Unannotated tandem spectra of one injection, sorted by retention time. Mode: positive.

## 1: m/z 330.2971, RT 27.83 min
320.106:100 200.114:63 278.914:63 281.710:60 267.090:58 185.110:57 245.923:54 311.108:53 321.109:53 161.128:52 206.093:52 274.900:52 269.908:51 270.277:48 327.742:48 271.272:47 214.912:46 274.076:46 300.917:46 264.907:45 252.275:44 255.116:43

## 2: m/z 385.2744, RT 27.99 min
311.194:100 313.211:61 382.928:51 299.900:43 163.021:39 347.177:38 207.801:37 314.203:36 340.232:36 331.225:35 220.003:34 365.919:34 162.973:33 321.384:33 323.884:33 354.919:33 233.107:30 333.197:30 345.235:30 173.139:29 182.031:29 248.926:29

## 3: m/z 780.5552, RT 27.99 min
780.547:100 237.230:38 184.082:37 293.196:37 608.261:35 201.122:35 449.945:32 134.996:32 315.159:31 616.221:30 170.024:26 597.471:25 630.659:25 677.519:23 732.566:23 651.284:23 568.807:22 739.040:22 776.555:21 185.067:20 575.003:20 657.877:20

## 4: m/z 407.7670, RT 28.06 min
311.192:100 394.759:52 405.160:48 293.180:45 295.898:44 396.759:42 326.879:41 386.766:41 214.088:39 184.073:37 334.996:37 327.242:36 339.208:35 124.997:35 370.363:34 300.941:33 323.247:33 365.869:33 169.011:32 402.227:31 332.134:31 295.195:30

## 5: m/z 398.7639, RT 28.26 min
337.202:100 306.938:64 366.189:51 135.113:49 357.226:49 311.182:47 339.216:46 388.273:46 336.889:45 286.308:45 295.206:44 396.759:44 312.889:43 355.858:42 342.896:41 380.876:41 125.004:40 332.236:40 188.210:39 297.111:39 213.167:38 313.258:38

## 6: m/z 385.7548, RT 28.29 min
311.193:100 293.179:97 331.231:70 330.198:69 163.011:66 328.016:56 378.153:52 321.930:46 348.137:46 210.152:44 330.886:44 268.871:44 310.874:42 313.195:42 276.836:41 311.853:41 132.011:40 296.871:40 345.808:40 229.943:39 342.212:39 333.223:38

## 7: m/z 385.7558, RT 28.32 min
311.188:100 329.884:98 136.922:57 358.886:56 332.240:55 331.203:53 336.859:52 163.015:51 195.973:51 282.887:51 383.734:50 311.379:47 350.896:46 152.074:44 385.750:44 357.911:42 293.177:40 335.098:40 323.144:39 329.047:39 331.975:39 341.377:39

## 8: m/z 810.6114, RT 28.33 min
184.072:100 185.078:38 549.477:38 720.668:37 632.413:34 566.779:31 550.480:31 808.569:31 110.016:30 549.440:30 574.197:28 571.693:27 698.722:27 733.752:27 652.715:26 808.592:26 701.237:25 549.571:24 626.521:24 124.997:23 615.156:22 625.486:22

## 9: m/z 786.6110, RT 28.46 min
184.074:100 786.602:89 783.580:43 523.485:37 671.760:36 731.131:34 569.447:32 657.698:32 784.571:31 209.125:30 683.157:28 681.230:28 644.471:26 136.037:26 134.103:23 700.726:23 606.575:22 783.329:21 488.271:21 726.777:21 753.581:21 545.407:19

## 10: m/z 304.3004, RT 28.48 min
304.296:100 269.951:42 256.102:39 214.062:36 263.915:34 136.928:33 135.118:32 254.117:32 251.909:30 228.985:29 238.021:29 130.054:28 172.956:28 291.065:28 199.114:27 200.052:27 285.182:26 293.131:26 302.209:26 91.054:26 192.957:25 224.059:25

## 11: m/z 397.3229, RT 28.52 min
328.874:100 387.267:87 337.196:85 368.174:80 381.004:80 196.223:79 329.200:79 263.257:77 332.838:75 379.326:75 386.774:75 305.168:72 336.370:72 385.946:72 269.948:71 321.955:71 338.196:71 372.019:71 173.084:69 312.176:69 349.054:69 165.980:67

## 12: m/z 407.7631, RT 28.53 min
311.193:100 293.185:84 368.880:60 395.269:58 375.459:53 379.190:46 268.131:41 313.211:41 361.210:41 385.778:40 184.070:39 294.191:38 150.133:37 329.162:36 231.991:35 295.205:35 339.220:35 74.040:35 163.797:35 212.920:35 289.760:35 316.190:35

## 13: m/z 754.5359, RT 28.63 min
184.074:100 754.529:51 549.427:35 646.229:34 582.955:32 146.986:29 313.269:27 549.483:27 575.022:26 752.518:26 240.244:26 750.545:26 295.174:25 185.078:25 695.446:25 601.366:24 367.396:23 583.277:23 586.947:23 346.659:23 237.218:22 338.057:22

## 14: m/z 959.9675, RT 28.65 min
959.968:100 947.317:16 510.384:16 946.179:15 120.078:15 733.240:15 764.676:14 882.544:14 847.196:14 468.475:13 699.159:12 754.532:12 835.459:11 947.580:11 109.102:11 425.346:11 646.396:11 284.290:11 590.739:11 673.411:11 138.053:11 920.037:10

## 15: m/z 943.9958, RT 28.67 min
943.993:100 459.153:84 799.659:81 568.921:66 282.111:64 768.277:58 281.294:55 887.721:52 725.556:40 629.586:39 941.415:39 370.019:36 848.470:36 808.495:27 903.107:18 218.169:13 335.816:9 441.536:9

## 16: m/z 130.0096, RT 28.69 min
116.933:100 67.925:59

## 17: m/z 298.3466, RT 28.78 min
213.916:100 239.985:97 250.938:94 222.887:84 243.184:84 183.119:82 203.138:76 97.000:73 287.720:71 232.925:69 194.911:68 271.928:68 288.060:66 184.216:63 234.912:63 279.140:61 262.222:60 282.910:60 158.918:53 252.917:53 266.970:52 258.926:50

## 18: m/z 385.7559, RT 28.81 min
311.190:100 293.185:78 329.199:60 312.182:59 321.206:51 331.219:50 313.197:45 367.896:43 330.383:42 198.968:40 337.381:39 383.793:39 186.976:38 311.228:38 295.192:37 351.377:37 354.773:37 367.099:36 383.855:36 341.212:35 296.923:34 328.279:34

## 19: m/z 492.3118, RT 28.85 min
184.073:100 492.313:32 366.874:29 348.041:26 368.861:26 169.122:23 365.158:22 460.730:22 288.922:21 253.012:21 415.119:21 422.823:21 490.285:21 273.149:20 344.836:20 444.201:20 221.148:19 328.200:19 390.278:19 185.072:18 370.834:18 415.358:18

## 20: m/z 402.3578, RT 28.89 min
402.360:100 323.226:76 295.369:71 379.674:68 314.196:63 334.894:59 283.258:57 359.877:57 378.451:57 284.271:55 290.889:55 341.194:55 338.653:54 311.224:52 293.173:51 367.057:51 170.068:48 356.843:47 363.940:47 400.173:47 248.149:45 337.268:45

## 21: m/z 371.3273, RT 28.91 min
268.262:100 323.945:42 136.936:41 334.345:39 354.889:38 269.256:37 269.292:34 285.948:34 268.295:32 138.921:31 294.853:30 348.924:30 178.000:30 190.066:29 301.083:29 243.026:28 255.043:26 285.988:25 308.913:25 371.332:25 161.032:24 287.278:23

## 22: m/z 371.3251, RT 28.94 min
268.264:100 355.293:22 247.069:21 232.928:20 329.065:20 269.301:19 211.197:19 315.250:19 310.309:19 324.883:19 355.886:19 119.095:18 280.877:18 304.890:18 320.376:18 346.044:17 243.078:17 352.869:17 369.216:17 321.866:16 253.869:16 193.102:16

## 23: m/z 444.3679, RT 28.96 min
444.365:100 398.766:46 431.222:38 126.992:30 383.788:30 434.213:26 145.062:25 332.200:25 383.212:24 407.762:24 432.383:24 397.750:23 297.889:23 367.312:23 426.396:23 441.766:23 442.192:23 413.229:22 422.713:22 430.859:22 321.231:22 426.306:22

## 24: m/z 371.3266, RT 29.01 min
268.269:100 362.272:38 333.110:33 216.881:31 269.270:30 336.869:29 363.447:28 234.865:27 154.081:26 270.262:26 312.046:22 371.332:22 328.157:22 219.154:21 354.877:21 211.197:21 297.999:21 324.067:21 336.723:21 358.099:21 230.932:20 326.067:20

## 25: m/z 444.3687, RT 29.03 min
444.366:100 350.166:22 125.002:21 398.087:18 135.053:18 164.977:16 137.062:16 156.988:16 240.935:15 366.821:15 410.968:15 390.357:15 405.004:15 377.137:15 413.508:14 442.206:14 264.283:14 336.953:14 403.249:14 315.197:14 393.013:14 434.884:14

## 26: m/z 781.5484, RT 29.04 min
682.274:100 778.717:84 184.070:64 127.940:63 633.353:63 758.234:63 507.351:60 419.245:59 521.463:57 598.511:56 633.879:54 670.715:54 549.473:53 693.984:53 737.273:51 565.539:50 597.470:50 779.727:50 778.062:46 778.617:44 164.008:43 775.900:43

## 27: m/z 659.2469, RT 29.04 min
637.308:100 343.183:47 517.452:41 612.780:36 215.122:34 479.187:34 481.204:33 650.041:32 465.218:32 497.196:32 629.496:32 622.744:31 620.776:29 537.794:28 280.967:27 498.265:27 298.980:26 495.282:26 583.281:26 626.720:26 284.981:25 548.853:25

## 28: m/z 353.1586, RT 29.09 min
311.881:100 293.816:97 253.211:95 346.170:90 178.866:87 212.926:84 232.922:84 313.300:84 190.901:80 240.922:77 308.906:72 351.190:72 99.059:67 210.969:67 294.723:66 136.927:64 211.061:62 273.146:61 115.052:59 227.183:57 284.112:57 288.928:57

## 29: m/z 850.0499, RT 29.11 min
850.049:100 807.984:70 792.741:48 583.911:43 394.758:41 808.994:40 735.153:36 161.040:35 756.833:35 797.911:34 832.645:31 725.684:30 774.561:30 655.940:30 386.262:28 822.206:28 243.193:27 761.710:27 315.190:26 582.009:26 675.957:26 566.201:25

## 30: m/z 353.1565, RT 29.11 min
353.158:100 192.136:34 307.329:32 351.194:32 280.081:31 298.106:31 130.049:30 321.909:30 156.144:29 241.902:27 345.094:27 311.060:27 322.008:26 324.250:26 301.918:25 303.915:25 206.068:24 310.877:24 342.396:24 344.024:24 238.902:23 345.900:22

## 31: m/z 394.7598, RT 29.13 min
388.943:100 324.081:97 392.843:86 321.204:84 372.283:84 308.924:80 321.084:78 313.308:77 378.907:77 380.713:77 381.736:77 132.022:73 303.198:73 167.026:72 350.106:72 258.944:70 310.919:70 353.227:70 380.682:70 392.248:70 311.184:69 349.240:69

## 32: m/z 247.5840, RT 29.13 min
221.148:100 203.138:76 215.142:43 115.918:40 229.138:40 204.088:38 212.189:38 238.131:38 188.963:35 202.062:34 212.143:34 218.098:34 227.069:34 212.870:31 200.939:29 231.924:29 205.138:29 158.922:28 203.175:28 213.140:27 205.064:27 239.068:27

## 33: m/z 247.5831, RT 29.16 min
221.149:100 212.149:77 221.921:77 189.122:75 218.081:74 184.010:73 222.146:71 204.140:69 215.931:69 194.136:68 239.151:61 155.182:60 168.105:60 177.899:58 237.101:57 176.911:56 182.984:55 212.111:53 225.102:53 245.110:52 224.127:49 212.984:48

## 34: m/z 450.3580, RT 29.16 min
450.355:100 308.094:46 430.013:46 317.046:45 427.826:45 419.090:44 405.222:43 335.229:42 313.125:41 358.678:41 405.168:40 368.693:39 399.763:39 401.112:39 439.032:39 401.267:38 161.130:36 169.024:36 250.019:36 327.876:36 261.032:35 300.845:35

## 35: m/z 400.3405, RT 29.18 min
400.344:100 339.218:24 341.275:18 297.914:16 337.215:15 388.388:15 360.700:13 184.084:12 300.352:12 378.386:12 187.025:12 329.888:12 332.240:12 261.077:11 347.115:11 371.229:11 220.133:11 386.768:11 377.682:10 391.222:10 387.773:10 142.047:10

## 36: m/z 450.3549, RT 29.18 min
450.356:100 428.423:44 374.966:39 402.759:35 409.209:35 421.219:35 394.755:34 410.155:34 326.107:33 420.337:33 239.130:31 433.273:31 327.023:31 339.052:31 364.255:31 311.253:29 383.006:29 446.153:29 448.240:29 300.817:27 423.302:27 427.416:27

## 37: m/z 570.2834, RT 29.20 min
385.274:100 568.293:60 147.079:56 198.982:54 201.165:53 260.050:53 549.278:51 267.224:48 380.400:48 141.091:46 155.008:46 254.149:46 150.094:44 524.241:43 200.117:41 379.710:41 398.286:40 173.021:39 167.081:39 183.114:39 570.277:39 105.069:38

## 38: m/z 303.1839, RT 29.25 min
240.099:100 285.171:57 278.997:42 252.095:40 277.773:39 184.940:38 254.310:38 257.229:37 196.937:36 263.130:36 270.105:35 184.074:33 295.140:32 238.002:31 264.135:31 287.174:31 292.835:31 193.039:31 254.729:31 118.924:30 240.022:30 268.917:29

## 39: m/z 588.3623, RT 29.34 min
483.318:100 424.264:62 484.351:62 321.138:59 558.882:57 381.210:54 217.101:52 497.209:50 483.962:49 208.003:46 298.308:45 184.067:44 106.048:42 288.895:42 191.038:41 234.105:41 242.939:41 368.991:41 372.287:41 157.062:40 346.059:40 465.310:40

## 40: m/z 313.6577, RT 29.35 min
210.078:100 252.130:98 293.156:98 170.016:95 289.947:95 303.177:92 292.237:90 151.011:89 276.911:86 279.975:86 106.084:82 270.317:82 283.888:81 246.014:79 290.892:79 243.994:77 291.931:76 288.923:73 223.280:71 112.993:69 200.038:69 285.824:69

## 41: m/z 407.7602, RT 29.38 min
386.258:100 394.761:91 385.756:85 312.195:48 312.222:46 395.755:45 363.720:44 375.028:44 359.892:42 380.202:40 384.237:38 280.194:36 293.174:36 240.096:35 311.133:35 330.315:35 383.337:35 386.757:35 395.853:35 368.064:34 394.849:34 398.262:34

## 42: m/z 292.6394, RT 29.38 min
240.111:100 282.746:76 279.137:59 199.974:58 268.177:58 252.911:54 205.087:53 284.122:53 253.965:48 290.136:48 261.064:47 272.135:47 175.997:44 254.133:44 273.120:44 139.132:43 275.973:43 247.951:42 263.137:42 290.991:42 180.959:41 214.050:41

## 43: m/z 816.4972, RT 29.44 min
184.075:100 788.463:47 603.425:41 413.213:39 186.085:37 217.201:37 813.694:33 649.929:31 789.524:31 541.633:30 185.075:30 296.237:30 812.508:30 407.276:29 768.061:29 527.405:27 547.336:27 563.271:27 771.216:27 771.592:27 476.310:26 478.339:26

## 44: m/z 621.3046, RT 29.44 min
361.274:100 378.006:28 205.192:28 131.092:27 161.133:27 509.293:25 618.776:24 362.277:24 288.232:22 450.236:22 487.990:22 213.065:22 404.780:22 486.046:21 611.265:21 561.418:21 334.243:20 506.255:20 512.169:20 574.979:20 308.079:19 591.565:19

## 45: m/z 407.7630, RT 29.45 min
394.755:100 293.181:47 330.202:46 386.263:38 311.187:37 214.921:35 390.274:34 385.899:33 390.758:32 356.809:32 387.893:31 266.204:29 340.232:29 376.010:29 265.160:28 149.121:27 184.079:27 124.997:26 385.290:26 395.777:26 294.181:26 298.865:26

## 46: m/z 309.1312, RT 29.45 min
309.131:100 287.929:12 224.887:11 243.057:10 207.074:9 241.154:9 289.202:8 247.125:8 273.090:8 288.922:8 272.903:7 185.191:7 195.091:7 249.240:7 280.197:7 260.929:7 268.923:7 291.112:6 300.007:6 191.828:6 232.049:6 297.896:6

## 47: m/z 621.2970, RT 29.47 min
361.270:100 362.274:24 133.103:19 246.163:19 184.075:19 494.720:17 604.275:17 535.077:16 184.118:16 226.138:16 552.311:16 135.003:15 496.265:15 603.630:15 177.136:15 203.192:15 459.532:14 524.450:14 186.139:14 356.655:14 505.097:14 312.988:13

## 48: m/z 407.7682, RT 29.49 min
311.189:100 394.762:75 385.756:54 329.227:40 329.198:33 385.333:33 395.267:31 320.141:30 370.214:28 395.773:28 349.880:27 385.871:27 296.183:27 333.317:27 385.075:27 362.208:26 162.953:25 328.834:25 405.849:25 331.213:24 332.860:24 386.250:24

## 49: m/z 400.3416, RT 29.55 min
400.342:100 285.135:72 341.278:66 319.193:64 339.216:60 388.277:57 311.187:56 337.208:53 220.170:53 349.247:53 309.871:50 163.151:47 359.865:44 360.348:44 344.197:43 221.071:42 252.098:42 314.209:41 398.718:41 255.958:40 338.211:40 171.020:38

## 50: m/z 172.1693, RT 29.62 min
172.169:100 134.940:62 156.953:34 138.968:23 145.972:22 147.038:21 100.990:20 131.083:19 143.005:19 116.877:19 152.953:18 159.982:18 110.971:18 163.955:18 146.997:17 102.102:17 170.062:16 136.985:15 116.104:15 130.022:15 148.973:14 132.052:12

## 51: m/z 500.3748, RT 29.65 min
500.369:100 435.751:43 481.366:36 333.070:33 383.239:33 105.073:31 412.215:31 428.690:31 106.056:29 437.505:29 457.296:29 436.258:29 349.125:28 370.911:28 497.178:28 147.115:27 184.075:26 489.722:26 380.155:25 394.753:25 487.313:25 384.225:24

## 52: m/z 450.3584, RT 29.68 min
293.175:100 161.098:70 431.383:67 356.835:65 145.103:63 376.388:63 278.931:62 269.099:59 311.207:58 331.197:57 331.048:55 402.208:55 410.175:55 205.189:53 404.724:52 239.003:50 387.193:50 396.209:50 445.241:50 136.929:49 146.982:49 372.172:49

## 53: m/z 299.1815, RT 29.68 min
299.183:100 290.919:36 228.964:34 88.042:33 239.028:32 269.005:30 212.146:28 140.918:27 287.915:27 272.909:25 125.130:24 175.106:24 276.956:24 257.181:22 257.255:19 263.147:18 176.940:17 214.913:16 222.953:16 260.891:13 281.103:12 184.885:11

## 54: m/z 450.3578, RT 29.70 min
450.361:100 448.247:32 315.844:24 340.779:21 362.769:21 441.206:21 448.714:21 354.870:20 395.003:20 341.682:20 395.125:20 436.387:20 311.182:18 401.164:18 219.175:18 376.828:18 248.246:18 364.866:18 295.157:17 385.751:16 427.325:16 154.954:16

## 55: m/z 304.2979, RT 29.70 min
304.301:100 215.895:46 116.943:41 118.921:41 253.151:41 249.102:40 202.886:38 107.086:37 274.131:36 285.051:36 176.961:34 208.898:33 302.222:33 91.054:32 105.065:32 293.135:32 115.959:30 154.943:30 280.074:30 136.925:30 172.961:30 286.180:30

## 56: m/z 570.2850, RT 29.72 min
385.272:100 386.276:69 568.349:60 258.142:48 545.207:47 178.876:45 529.449:42 371.095:41 476.293:40 173.016:39 173.126:39 238.165:39 176.988:39 229.204:39 524.259:38 171.119:37 527.109:37 98.111:36 242.044:36 480.211:36 494.053:36 308.079:35

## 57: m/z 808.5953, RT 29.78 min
184.075:100 614.391:59 742.849:53 738.142:45 408.911:42 733.864:42 749.765:42 478.356:41 548.396:41 626.509:41 440.926:39 105.849:37 627.556:35 806.606:35 161.085:34 291.112:34 363.943:34 617.900:34 320.700:33 806.372:32 806.482:32 185.064:31

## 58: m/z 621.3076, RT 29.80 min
361.273:100 362.281:60 619.402:44 491.284:34 617.367:32 361.202:31 490.291:30 602.282:30 203.007:28 104.107:28 201.159:27 214.105:27 253.037:27 262.091:27 362.326:27 476.297:27 574.256:27 582.945:27 591.372:27 145.096:26 121.069:26 135.076:26

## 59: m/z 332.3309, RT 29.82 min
332.330:100 319.103:72 186.123:56 320.120:51 311.905:49 189.015:48 274.910:48 314.164:44 277.958:42 184.075:41 312.942:41 306.259:39 254.878:39 172.940:38 326.901:37 191.123:34 143.089:34 240.259:33 285.894:33 294.914:33 299.907:33 95.082:32

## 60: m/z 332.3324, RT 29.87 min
332.328:100 301.103:42 238.110:40 102.932:36 285.108:36 282.900:33 316.990:32 135.111:31 178.169:31 314.167:31 105.067:30 113.010:30 136.934:30 154.946:30 155.953:30 312.172:29 204.956:28 205.061:28 240.258:27 71.060:27 262.731:26 263.266:26

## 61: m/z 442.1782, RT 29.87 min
263.140:100 393.356:93 137.141:92 420.724:90 438.195:90 421.304:88 271.007:83 284.970:83 420.239:83 422.717:83 161.037:82 293.172:80 422.292:78 271.777:77 180.948:75 266.947:75 329.888:75 356.235:75 388.473:73 406.759:73 398.877:72 308.913:67

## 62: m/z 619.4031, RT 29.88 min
361.276:100 574.246:77 490.283:51 478.325:48 476.324:40 104.107:37 362.270:35 471.139:34 119.088:32 302.008:31 212.062:27 480.224:27 105.063:26 582.297:25 225.143:25 477.765:24 427.316:24 447.177:24 228.912:22 249.146:22 489.216:22 604.373:21

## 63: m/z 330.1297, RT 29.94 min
328.147:100 233.906:60 291.890:51 303.108:51 172.950:49 226.940:46 172.023:45 295.130:45 290.064:43 136.928:42 275.072:41 305.265:41 263.082:41 283.074:40 317.005:39 288.888:38 125.128:37 93.076:36 151.148:36 209.099:36 173.193:35 192.959:35

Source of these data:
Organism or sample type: Mus musculus
Instrument: maXis
Study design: Mass spectrometry of mouse samples from a maternal immune stimulation model of autism. Samples cover feces, intestine, cecum, brain and serum, plus plant feed and control runs.
Sample: material: brain
Title: Autism MIA mouse model 20140808
Tags: proteomics
